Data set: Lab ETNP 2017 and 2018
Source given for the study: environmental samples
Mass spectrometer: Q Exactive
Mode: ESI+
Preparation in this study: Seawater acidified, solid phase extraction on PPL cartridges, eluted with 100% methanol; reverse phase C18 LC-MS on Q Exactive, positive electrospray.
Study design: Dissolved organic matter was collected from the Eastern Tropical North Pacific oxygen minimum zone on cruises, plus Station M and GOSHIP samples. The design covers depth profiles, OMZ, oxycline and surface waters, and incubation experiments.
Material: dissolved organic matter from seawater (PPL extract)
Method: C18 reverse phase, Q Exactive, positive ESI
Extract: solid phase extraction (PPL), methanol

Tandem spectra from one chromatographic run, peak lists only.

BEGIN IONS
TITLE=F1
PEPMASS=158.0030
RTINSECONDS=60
78.9972 74
97.0077 432
98.0601 20
106.9920 413
112.0759 23
125.0026 999
158.0029 24
END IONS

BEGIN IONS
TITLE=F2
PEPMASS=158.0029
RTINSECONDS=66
78.9972 79
97.0076 427
106.9920 440
112.0756 22
125.0026 999
158.0033 24
END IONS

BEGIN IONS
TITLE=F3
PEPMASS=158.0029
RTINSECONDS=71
78.9972 82
97.0076 409
99.0441 33
106.9920 418
116.0707 23
125.0025 999
158.0033 22
END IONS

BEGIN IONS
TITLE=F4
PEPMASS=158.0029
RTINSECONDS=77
78.9972 81
97.0077 402
98.0601 42
99.0440 38
106.9920 426
116.0706 38
125.0026 999
140.0707 22
158.0033 26
END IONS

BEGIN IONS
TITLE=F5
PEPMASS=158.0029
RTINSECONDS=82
78.9972 77
97.0076 431
98.0600 60
99.0440 32
106.9920 400
116.0707 35
125.0026 999
158.0032 24
END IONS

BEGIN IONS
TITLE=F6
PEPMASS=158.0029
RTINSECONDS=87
78.9972 76
97.0076 407
98.0600 79
99.0440 43
106.9920 401
116.0707 27
125.0025 999
158.0025 21
END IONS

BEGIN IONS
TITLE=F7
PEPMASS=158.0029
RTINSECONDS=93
78.9972 78
97.0077 416
98.0601 82
99.0442 38
106.9920 399
125.0026 999
140.0705 22
158.0028 21
END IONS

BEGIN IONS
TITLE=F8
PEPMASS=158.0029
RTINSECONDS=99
76.0395 25
78.9972 79
97.0077 412
98.0601 90
99.0441 27
106.9920 427
112.0758 22
116.0706 40
125.0026 999
140.0702 25
158.0027 26
END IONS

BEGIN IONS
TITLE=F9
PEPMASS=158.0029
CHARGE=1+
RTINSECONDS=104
76.0394 23
78.9972 76
97.0077 397
98.0601 94
99.0440 26
106.9920 430
116.0709 38
125.0026 999
140.0701 27
158.0031 25
END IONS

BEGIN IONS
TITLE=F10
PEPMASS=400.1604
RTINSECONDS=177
273.1121 367
301.1073 500
319.0817 372
319.1183 575
329.1027 292
337.0919 418
337.1301 338
347.1134 788
364.1016 273
365.0861 487
365.1244 999
382.1086 382
383.1374 613
400.1655 548
END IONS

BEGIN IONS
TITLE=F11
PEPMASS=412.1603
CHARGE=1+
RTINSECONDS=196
271.0965 243
285.1129 419
313.1077 349
331.1183 513
348.1079 382
349.1306 400
359.1127 383
376.1046 250
376.1447 322
377.0781 272
377.1236 999
394.1142 449
394.1552 433
395.1375 998
END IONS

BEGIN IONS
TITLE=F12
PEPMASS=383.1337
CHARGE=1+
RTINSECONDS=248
215.1066 463
229.1225 491
231.1016 481
245.1171 514
259.0965 552
273.1124 737
291.1231 514
301.1071 754
301.1438 579
319.1183 999
337.1304 516
347.1133 593
365.1210 882
383.1376 508
END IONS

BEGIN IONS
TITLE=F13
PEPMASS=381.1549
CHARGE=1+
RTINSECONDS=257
215.1065 543
229.1226 595
243.1016 477
257.1174 619
271.1334 601
289.1080 501
299.1284 769
317.1396 936
335.1136 494
335.1516 512
345.1349 843
363.1082 623
363.1487 999
381.1602 911
END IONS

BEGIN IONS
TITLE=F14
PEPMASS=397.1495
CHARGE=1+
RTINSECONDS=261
227.1071 445
255.1023 450
269.1172 500
273.1123 563
287.1284 700
315.1230 939
319.1190 428
333.1336 999
343.1178 470
351.1455 455
361.1290 648
379.1398 864
380.1337 440
397.1460 555
END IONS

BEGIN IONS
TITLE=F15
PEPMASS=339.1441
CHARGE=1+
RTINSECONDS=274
145.1013 411
157.1012 423
173.0964 488
187.1118 550
215.1069 631
229.1224 706
233.1167 523
247.1324 425
257.1173 675
275.1281 984
293.1393 624
303.1232 765
321.1354 999
339.1473 627
END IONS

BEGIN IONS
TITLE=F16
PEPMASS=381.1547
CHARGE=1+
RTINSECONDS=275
215.1070 476
229.1226 519
253.1224 429
257.1171 533
271.1332 621
285.1122 400
289.1442 462
299.1281 751
317.1021 454
317.1391 939
335.1510 664
345.1343 755
363.1466 999
381.1573 932
END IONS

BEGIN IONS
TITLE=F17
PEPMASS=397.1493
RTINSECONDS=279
227.1069 551
231.1019 488
245.1172 589
269.1178 536
273.1128 684
287.1284 811
291.1233 489
305.1392 486
315.1231 851
333.1342 999
351.1457 504
361.1290 791
379.1371 910
397.1464 618
END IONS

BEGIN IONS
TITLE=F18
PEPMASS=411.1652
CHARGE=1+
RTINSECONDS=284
227.1070 514
241.1228 597
255.1017 505
269.1178 538
283.1331 508
287.1284 646
301.1438 679
315.1229 531
329.1388 996
347.1496 999
357.1332 533
375.1451 862
393.1591 840
394.1527 695
END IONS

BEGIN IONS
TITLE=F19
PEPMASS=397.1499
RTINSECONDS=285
227.1069 519
229.1227 519
241.1228 471
245.1172 478
269.1176 546
273.1127 583
287.1281 687
315.1231 839
319.1187 471
333.1342 999
351.1446 575
361.1287 821
379.1364 962
397.1469 647
END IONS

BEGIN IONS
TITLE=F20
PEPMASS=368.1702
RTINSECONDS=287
241.1230 187
259.1335 255
269.1176 208
287.1284 554
305.1390 476
315.1231 372
315.1598 204
332.1531 233
333.1339 994
333.1703 232
350.1254 347
350.1624 386
351.1449 999
368.1733 588
END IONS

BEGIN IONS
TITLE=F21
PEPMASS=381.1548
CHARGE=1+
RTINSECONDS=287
215.1070 458
229.1227 558
257.1174 555
271.1332 639
275.1284 412
285.1128 410
289.1440 494
299.1284 749
303.1238 408
317.1391 991
335.1505 617
345.1345 800
363.1463 999
381.1575 882
END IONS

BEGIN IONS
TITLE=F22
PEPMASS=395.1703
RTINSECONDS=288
243.1019 548
257.1180 565
271.1329 587
285.1126 605
303.1234 637
313.1442 892
331.1182 861
331.1551 997
341.1393 576
349.1261 582
359.1506 812
377.1240 724
377.1622 999
395.1756 750
END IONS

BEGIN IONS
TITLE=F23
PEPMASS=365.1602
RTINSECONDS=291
199.1123 423
241.1226 545
255.1381 515
273.1133 503
283.1332 601
287.1291 373
301.1076 520
301.1441 996
319.1184 555
319.1559 568
329.1393 718
347.1136 603
347.1518 999
365.1642 846
END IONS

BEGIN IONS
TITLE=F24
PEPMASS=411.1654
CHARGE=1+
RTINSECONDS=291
241.1225 598
269.1176 575
273.1131 529
283.1332 541
287.1285 742
301.1439 813
315.1234 523
329.1390 981
347.1496 879
357.1345 489
375.1454 819
376.1436 560
393.1576 999
411.1701 606
END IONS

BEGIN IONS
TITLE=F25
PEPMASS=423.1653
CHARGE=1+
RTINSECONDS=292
227.1068 421
253.1234 440
271.1330 475
295.1336 428
299.1285 524
313.1442 659
327.1229 400
341.1389 751
345.1350 484
359.1501 939
377.1624 435
387.1436 710
405.1581 831
423.1707 999
END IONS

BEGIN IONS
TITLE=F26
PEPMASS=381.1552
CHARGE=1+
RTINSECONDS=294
215.1073 391
229.1225 523
243.1389 392
257.1174 596
271.1335 586
275.1283 413
289.1441 428
299.1285 678
303.1237 410
317.1393 909
335.1506 501
345.1341 691
363.1444 999
381.1577 680
END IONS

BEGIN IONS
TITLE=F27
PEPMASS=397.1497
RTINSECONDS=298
227.1074 621
245.1176 504
273.1128 633
287.1282 809
305.1389 531
315.1232 831
315.1595 607
319.1187 526
333.1334 999
351.1425 644
361.1282 687
361.1656 677
379.1361 894
397.1467 617
END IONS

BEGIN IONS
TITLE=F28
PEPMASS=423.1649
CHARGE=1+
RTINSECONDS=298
239.1073 469
271.1332 579
281.1177 495
285.1129 518
295.1331 466
299.1287 560
313.1442 625
341.1390 999
345.1347 480
359.1501 995
377.1621 661
387.1425 793
405.1569 980
423.1689 950
END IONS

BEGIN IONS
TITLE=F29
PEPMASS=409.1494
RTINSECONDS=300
257.1175 403
285.1126 460
299.1282 587
317.1391 443
327.1229 564
327.1602 424
345.1341 700
345.1710 436
363.1451 531
373.1289 497
373.1677 463
391.1400 881
391.1805 428
409.1442 999
END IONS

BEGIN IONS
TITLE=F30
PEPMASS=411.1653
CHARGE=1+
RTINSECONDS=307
215.1075 501
241.1231 598
269.1180 532
273.1126 504
283.1333 546
287.1281 658
301.1442 714
329.1393 948
347.1497 999
365.1619 561
375.1450 773
393.1563 893
394.1550 643
411.1698 675
END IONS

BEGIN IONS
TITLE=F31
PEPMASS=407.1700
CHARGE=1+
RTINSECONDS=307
241.1226 446
255.1386 452
269.1178 419
283.1335 495
297.1129 395
297.1490 442
325.1438 591
329.1405 433
343.1185 442
343.1553 780
361.1666 566
371.1496 654
389.1638 894
407.1744 999
END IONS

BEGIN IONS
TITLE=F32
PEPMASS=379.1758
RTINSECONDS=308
227.1071 618
241.1224 582
269.1178 598
287.1286 614
297.1126 564
297.1490 604
315.1232 937
315.1597 923
333.1344 805
343.1182 562
343.1552 626
361.1289 985
361.1673 999
379.1797 975
END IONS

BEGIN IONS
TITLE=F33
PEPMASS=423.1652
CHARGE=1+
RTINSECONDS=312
157.1014 411
239.1074 398
241.1225 394
253.1223 498
257.1180 401
299.1284 591
313.1441 626
341.1393 644
345.1346 494
359.1495 908
377.1620 453
387.1420 677
405.1545 956
423.1686 999
END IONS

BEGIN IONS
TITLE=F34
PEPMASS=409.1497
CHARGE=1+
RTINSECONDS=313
229.1228 474
257.1170 467
271.1334 423
285.1125 592
299.1284 582
327.1229 512
327.1599 519
345.1339 739
363.1449 449
373.1282 536
373.1671 450
391.1394 644
391.1789 595
409.1461 999
END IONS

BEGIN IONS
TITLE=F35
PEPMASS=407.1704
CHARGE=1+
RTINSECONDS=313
227.1067 326
241.1223 306
255.1379 364
283.1336 381
297.1489 384
301.1440 302
315.1595 331
325.1438 560
329.1389 349
343.1545 598
361.1679 355
371.1496 530
389.1620 643
407.1730 999
END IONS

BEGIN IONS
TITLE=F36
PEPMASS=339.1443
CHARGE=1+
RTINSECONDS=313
173.0965 502
187.1120 533
215.1071 515
229.1225 579
233.1172 502
257.1177 498
261.1120 450
275.1284 915
293.1382 656
303.1231 530
303.1596 399
321.1340 999
322.1674 399
339.1464 516
END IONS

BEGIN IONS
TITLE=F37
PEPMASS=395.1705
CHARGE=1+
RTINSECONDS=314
215.1071 467
229.1226 544
257.1172 448
271.1336 609
285.1489 743
303.1234 453
313.1440 871
317.1393 470
331.1175 486
331.1549 984
349.1655 491
359.1498 750
377.1613 999
395.1729 763
END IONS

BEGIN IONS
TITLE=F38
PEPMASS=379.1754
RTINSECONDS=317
227.1068 558
241.1223 504
255.1384 494
269.1174 574
287.1286 584
297.1489 613
315.1231 778
315.1595 999
333.1338 729
343.1171 530
343.1551 796
361.1284 719
361.1672 925
379.1788 881
END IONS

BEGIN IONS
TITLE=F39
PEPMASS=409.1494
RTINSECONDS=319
285.1486 502
299.1285 517
299.1649 453
317.1388 468
327.1227 517
327.1600 484
345.1331 726
345.1706 517
363.1429 527
373.1275 453
373.1664 561
391.1306 578
391.1837 575
409.1435 999
END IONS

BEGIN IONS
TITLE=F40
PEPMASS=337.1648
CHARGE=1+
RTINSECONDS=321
203.1066 470
213.1276 462
227.1071 434
231.1023 479
231.1382 483
245.1173 544
273.1127 737
273.1488 890
291.1232 681
291.1598 471
301.1439 731
319.1182 765
319.1554 991
337.1668 999
END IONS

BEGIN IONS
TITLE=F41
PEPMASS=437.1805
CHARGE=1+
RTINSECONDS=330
109.0649 583
119.0857 538
201.0910 522
253.1232 600
267.1379 539
285.1489 518
295.1335 578
313.1445 600
327.1601 806
355.1546 753
373.1656 999
391.1803 578
401.1584 923
419.1731 969
END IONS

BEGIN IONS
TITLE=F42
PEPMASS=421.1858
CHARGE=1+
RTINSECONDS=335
237.1286 394
255.1377 414
269.1538 416
297.1486 391
311.1278 438
311.1647 451
339.1596 692
357.1343 419
357.1712 726
375.1404 383
385.1662 565
403.1368 434
403.1805 953
421.1905 999
END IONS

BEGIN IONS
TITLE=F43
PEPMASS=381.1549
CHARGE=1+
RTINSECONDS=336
229.1228 561
257.1176 530
271.1334 567
275.1281 451
289.1440 537
299.1281 555
299.1645 482
303.1231 462
317.1389 999
317.1755 405
335.1496 657
345.1335 682
363.1448 981
381.1522 875
END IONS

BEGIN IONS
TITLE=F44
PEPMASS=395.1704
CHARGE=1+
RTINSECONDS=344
229.1223 413
243.1384 458
271.1332 652
285.1488 654
289.1433 430
303.1598 467
313.1439 775
317.1392 496
331.1543 934
341.1388 412
349.1656 545
359.1495 979
377.1595 999
395.1727 599
END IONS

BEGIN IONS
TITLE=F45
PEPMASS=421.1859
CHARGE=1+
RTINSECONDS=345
241.1228 318
255.1378 383
269.1526 319
283.1335 349
297.1487 401
311.1649 360
339.1596 477
343.1545 356
357.1702 664
375.1837 362
385.1652 500
403.1374 389
403.1812 657
421.1897 999
END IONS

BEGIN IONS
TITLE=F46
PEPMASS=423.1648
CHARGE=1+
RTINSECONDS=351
173.0964 355
215.1074 334
299.1284 392
313.1443 377
341.1380 366
341.1760 413
359.1492 637
359.1869 331
377.1579 364
387.1367 359
387.1874 352
405.1484 521
405.1944 363
423.1618 999
END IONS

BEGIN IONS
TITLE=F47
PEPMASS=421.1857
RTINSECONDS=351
241.1233 312
269.1531 304
297.1488 425
311.1277 335
311.1642 404
315.1591 345
325.1439 306
339.1595 493
343.1548 353
357.1702 607
375.1849 359
385.1659 497
403.1775 745
421.1891 999
END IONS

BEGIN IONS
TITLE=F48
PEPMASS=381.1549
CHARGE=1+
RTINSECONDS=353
215.1071 640
229.1227 705
257.1175 641
271.1333 713
299.1280 811
299.1644 659
317.1389 901
317.1752 685
335.1493 699
345.1331 778
345.1707 756
363.1437 986
363.1820 693
381.1504 999
END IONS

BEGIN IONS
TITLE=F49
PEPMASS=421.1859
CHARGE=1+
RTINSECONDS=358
157.1016 351
255.1380 385
269.1539 434
297.1489 528
311.1650 514
315.1592 439
325.1436 390
339.1594 594
343.1546 515
357.1703 774
375.1834 391
385.1651 708
403.1772 868
421.1895 999
END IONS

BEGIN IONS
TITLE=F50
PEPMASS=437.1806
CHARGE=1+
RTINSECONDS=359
119.0857 318
267.1387 322
271.1333 323
285.1491 325
313.1438 440
327.1600 351
355.1544 421
359.1472 403
373.1646 678
391.1770 350
401.1541 449
419.1683 828
420.1686 351
437.1847 999
END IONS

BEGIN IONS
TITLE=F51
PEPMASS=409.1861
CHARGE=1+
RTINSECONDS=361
173.0966 429
215.1075 391
271.1333 450
285.1487 485
299.1646 471
313.1436 505
327.1598 675
331.1550 451
345.1704 999
355.1542 401
363.1818 406
373.1653 847
391.1372 414
391.1789 875
END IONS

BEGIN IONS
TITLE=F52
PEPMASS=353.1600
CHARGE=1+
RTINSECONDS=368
187.1119 445
201.1273 385
229.1227 563
243.1383 615
247.1330 420
261.1491 462
271.1333 627
275.1284 522
289.1440 982
307.1542 644
317.1389 694
335.1488 999
336.1515 385
353.1566 639
END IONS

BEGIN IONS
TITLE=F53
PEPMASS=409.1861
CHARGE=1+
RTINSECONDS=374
173.0966 401
187.1119 397
267.1382 390
271.1334 426
285.1487 502
299.1647 483
313.1435 472
327.1595 631
331.1546 523
345.1702 999
363.1823 403
373.1652 746
391.1769 872
392.1797 467
END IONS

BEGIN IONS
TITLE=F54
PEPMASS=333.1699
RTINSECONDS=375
157.1012 315
171.1169 310
213.1276 281
227.1070 322
227.1431 318
241.1228 314
241.1591 282
269.1541 504
273.1491 285
287.1287 391
287.1645 528
315.1233 371
315.1600 770
333.1728 999
END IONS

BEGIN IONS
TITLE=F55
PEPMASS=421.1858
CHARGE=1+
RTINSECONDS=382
119.0858 368
197.1326 368
215.1064 369
297.1491 618
311.1642 423
315.1597 447
325.1441 385
329.1759 391
339.1595 490
343.1556 396
357.1706 772
375.1805 479
385.1638 723
403.1758 999
END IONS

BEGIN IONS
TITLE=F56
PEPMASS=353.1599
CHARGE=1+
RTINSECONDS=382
187.1124 443
201.1275 421
229.1229 630
243.1382 509
247.1329 543
261.1487 478
271.1335 563
275.1280 459
289.1437 999
307.1533 759
317.1384 673
335.1492 940
336.1517 515
353.1569 759
END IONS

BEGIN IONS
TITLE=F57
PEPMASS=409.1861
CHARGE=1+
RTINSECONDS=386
171.1169 437
257.1537 499
267.1387 534
271.1335 521
285.1487 656
299.1649 570
313.1442 575
327.1591 644
331.1548 574
345.1703 999
363.1818 487
373.1651 828
391.1756 914
409.1914 838
END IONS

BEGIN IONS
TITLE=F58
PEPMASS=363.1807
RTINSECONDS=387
229.1230 383
243.1385 410
257.1542 466
271.1339 432
271.1695 525
285.1487 424
299.1284 427
299.1648 841
303.1595 500
317.1391 490
317.1752 833
327.1598 694
345.1328 553
345.1708 999
END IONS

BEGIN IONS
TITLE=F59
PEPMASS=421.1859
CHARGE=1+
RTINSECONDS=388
185.0961 254
241.1223 271
255.1387 274
297.1486 344
311.1645 380
315.1592 286
329.1754 322
339.1596 434
343.1550 291
357.1695 607
375.1814 407
385.1642 499
403.1741 618
421.1911 999
END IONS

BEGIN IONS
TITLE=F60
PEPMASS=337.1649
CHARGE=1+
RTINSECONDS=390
157.1012 341
171.1169 335
213.1278 363
217.1225 367
227.1433 363
231.1382 542
245.1541 533
255.1385 382
259.1331 414
273.1487 912
291.1596 559
301.1437 562
319.1544 999
337.1688 917
END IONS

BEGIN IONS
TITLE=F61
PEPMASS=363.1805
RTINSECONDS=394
171.1169 359
215.1070 381
257.1539 445
271.1337 346
271.1696 492
281.1545 395
299.1644 897
303.1595 401
317.1388 365
317.1752 796
327.1600 542
345.1323 354
345.1707 999
363.1829 987
END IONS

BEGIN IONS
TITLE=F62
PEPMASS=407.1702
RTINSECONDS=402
171.1172 220
283.1380 243
283.1644 230
297.1490 249
315.1597 260
325.1760 234
329.1379 240
343.1539 341
343.1911 279
361.1653 322
371.1876 268
389.1518 312
389.1962 276
407.1664 999
END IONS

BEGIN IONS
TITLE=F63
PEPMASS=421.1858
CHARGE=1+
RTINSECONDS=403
107.0856 219
173.0966 218
225.1270 251
255.1394 242
297.1491 262
311.1642 282
325.1436 235
339.1594 253
343.1548 281
357.1701 360
375.1815 369
385.1599 254
403.1724 536
421.1892 999
END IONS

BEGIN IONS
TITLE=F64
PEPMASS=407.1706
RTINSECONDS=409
119.0858 284
269.1543 298
297.1491 300
315.1594 287
325.1805 280
329.1389 283
343.1562 365
343.1861 308
361.1650 338
371.1442 293
371.1885 370
389.1545 554
389.2059 332
407.1666 999
END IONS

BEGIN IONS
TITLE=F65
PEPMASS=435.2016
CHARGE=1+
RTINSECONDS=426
107.0858 535
109.0650 461
119.0856 504
123.0806 476
145.1018 526
171.1169 490
255.1394 549
311.1642 507
339.1592 638
353.1745 610
357.1703 481
371.1863 900
399.1809 783
417.1934 999
END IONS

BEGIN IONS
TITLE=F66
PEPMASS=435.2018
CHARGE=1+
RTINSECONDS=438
95.0857 602
107.0856 619
119.0856 773
123.0805 533
133.1014 583
229.1234 534
311.1644 820
339.1598 653
353.1745 602
357.1698 643
371.1836 614
389.1959 648
399.1799 602
417.1880 999
END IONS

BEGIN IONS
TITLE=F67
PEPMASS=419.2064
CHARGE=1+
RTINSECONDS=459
105.0702 526
107.0857 675
109.0648 522
119.0857 605
121.1014 788
123.0802 581
133.1013 573
173.0963 575
253.1590 543
295.1696 582
337.1798 706
355.1926 999
383.1832 770
401.1964 812
END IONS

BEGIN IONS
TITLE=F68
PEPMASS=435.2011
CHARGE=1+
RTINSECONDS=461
107.0854 273
119.0859 203
121.1015 230
123.0805 242
145.1014 247
149.0963 200
173.0964 228
283.1696 223
339.1586 195
353.1749 221
371.2222 222
389.1942 203
417.1864 427
435.2046 999
END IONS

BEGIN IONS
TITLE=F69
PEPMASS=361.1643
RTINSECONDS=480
171.1172 61
255.1392 53
269.1536 56
283.1694 55
297.1488 66
297.1848 93
301.1436 59
315.1592 90
315.1957 52
325.1430 61
325.1800 51
343.1537 99
343.1910 137
361.1625 999
END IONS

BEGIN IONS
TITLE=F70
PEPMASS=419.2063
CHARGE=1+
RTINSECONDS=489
81.0701 155
95.0856 153
107.0856 206
119.0858 189
149.0963 150
157.1012 146
159.1173 171
171.1164 167
217.1226 170
355.1902 185
373.2021 168
383.1848 189
401.1938 244
419.2112 999
END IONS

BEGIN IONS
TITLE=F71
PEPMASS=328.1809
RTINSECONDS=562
95.0490 22
98.9842 999
116.9948 25
123.0803 34
151.0754 27
174.9921 107
175.9956 50
179.1433 21
275.2008 25
293.2109 59
328.1818 528
END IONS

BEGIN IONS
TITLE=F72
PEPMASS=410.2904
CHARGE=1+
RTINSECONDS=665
207.1015 57
234.1833 49
248.1622 110
249.1123 401
281.1385 186
347.2962 36
357.2797 39
374.3033 999
375.2900 21
END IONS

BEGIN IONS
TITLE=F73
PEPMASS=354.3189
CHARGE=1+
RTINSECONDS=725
75.0264 206
77.0056 189
79.0212 400
93.0367 645
95.0160 999
97.1014 98
107.0524 116
117.0731 500
118.0319 104
131.0887 506
135.0835 131
313.2924 343
331.3030 471
354.3184 145
END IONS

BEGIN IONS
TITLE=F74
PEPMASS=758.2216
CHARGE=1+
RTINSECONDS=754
91.0574 443
149.0455 188
167.0555 347
221.0843 81
225.0437 156
239.0952 230
281.0515 111
285.0093 87
299.0619 999
344.9771 88
355.0705 118
359.0285 353
415.0368 122
429.0887 112
END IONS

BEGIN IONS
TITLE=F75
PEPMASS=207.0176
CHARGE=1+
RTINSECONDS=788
115.9642 999
116.9720 82
133.9747 440
148.0865 23
156.9908 107
165.1138 24
165.9911 76
184.0016 146
190.0982 20
207.0181 20
END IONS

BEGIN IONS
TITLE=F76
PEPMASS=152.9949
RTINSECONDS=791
88.0043 189
88.9525 151
89.0020 999
97.0096 76
98.0073 442
100.0143 384
101.0112 138
111.9684 632
112.0180 431
115.9642 74
117.9595 287
129.9790 278
135.9702 174
140.9755 113
END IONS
